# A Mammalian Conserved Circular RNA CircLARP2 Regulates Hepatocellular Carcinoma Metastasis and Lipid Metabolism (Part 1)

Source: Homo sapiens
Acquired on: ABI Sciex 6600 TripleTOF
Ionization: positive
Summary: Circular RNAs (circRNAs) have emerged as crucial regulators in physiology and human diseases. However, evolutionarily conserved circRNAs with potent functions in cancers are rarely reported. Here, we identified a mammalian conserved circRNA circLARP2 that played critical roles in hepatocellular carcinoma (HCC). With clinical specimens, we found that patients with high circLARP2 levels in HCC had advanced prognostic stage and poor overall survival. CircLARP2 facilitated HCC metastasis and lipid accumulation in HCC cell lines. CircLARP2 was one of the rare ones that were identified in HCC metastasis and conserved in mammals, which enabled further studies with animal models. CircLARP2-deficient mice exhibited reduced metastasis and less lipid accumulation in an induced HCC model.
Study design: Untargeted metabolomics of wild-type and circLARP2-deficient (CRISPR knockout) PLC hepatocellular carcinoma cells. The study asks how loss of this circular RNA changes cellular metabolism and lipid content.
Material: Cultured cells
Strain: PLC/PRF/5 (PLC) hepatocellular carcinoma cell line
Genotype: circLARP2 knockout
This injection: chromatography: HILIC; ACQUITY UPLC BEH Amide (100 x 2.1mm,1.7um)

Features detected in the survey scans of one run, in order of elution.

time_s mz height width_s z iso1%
348 464.108 8.8e3 6 1 16
348 663.339 6.4e3 4 1 37
348 360.110 5.2e3 8 - -
348 375.232 5.0e3 7 1 25
348 510.150 4.6e3 4 1 25
348 407.161 3.8e3 3 - -
348 685.318 3.5e3 4 - -
348 605.146 3.0e3 5 - -
348 433.127 2.8e3 6 - -
348 301.086 2.3e3 5 - -
349 151.047 2.0e4 7 1 9
349 219.071 1.4e4 7 1 9
349 641.355 4.2e3 7 1 37
349 189.002 3.2e3 6 - -
349 442.124 3.0e3 6 - -
349 235.045 2.8e3 5 - -
349 330.042 2.6e3 6 - -
349 420.143 2.5e3 6 - -
349 573.098 2.0e4 4 1 18
349 432.059 2.0e4 4 1 12
349 306.993 7.8e3 3 - -
349 582.098 6.8e3 4 1 22
349 213.063 6.8e3 8 1 11
349 441.060 6.6e3 4 - -
349 323.070 5.0e3 7 - -
349 559.050 4.0e3 3 - -
349 591.097 3.5e3 3 - -
349 152.069 3.4e3 8 - -
349 700.091 3.3e3 4 - -
349 217.116 3.1e3 7 - -
349 723.138 3.0e3 4 - -
349 176.109 2.7e3 5 - -
349 589.069 2.3e3 4 - -
350 920.477 1.1e4 5 1 52
350 714.136 6.7e3 5 1 31
350 476.226 5.9e3 4 - -
350 482.723 5.9e3 6 2 56
350 112.075 5.8e3 7 - -
350 345.139 4.1e3 8 1 19
350 942.459 4.0e3 5 1 59
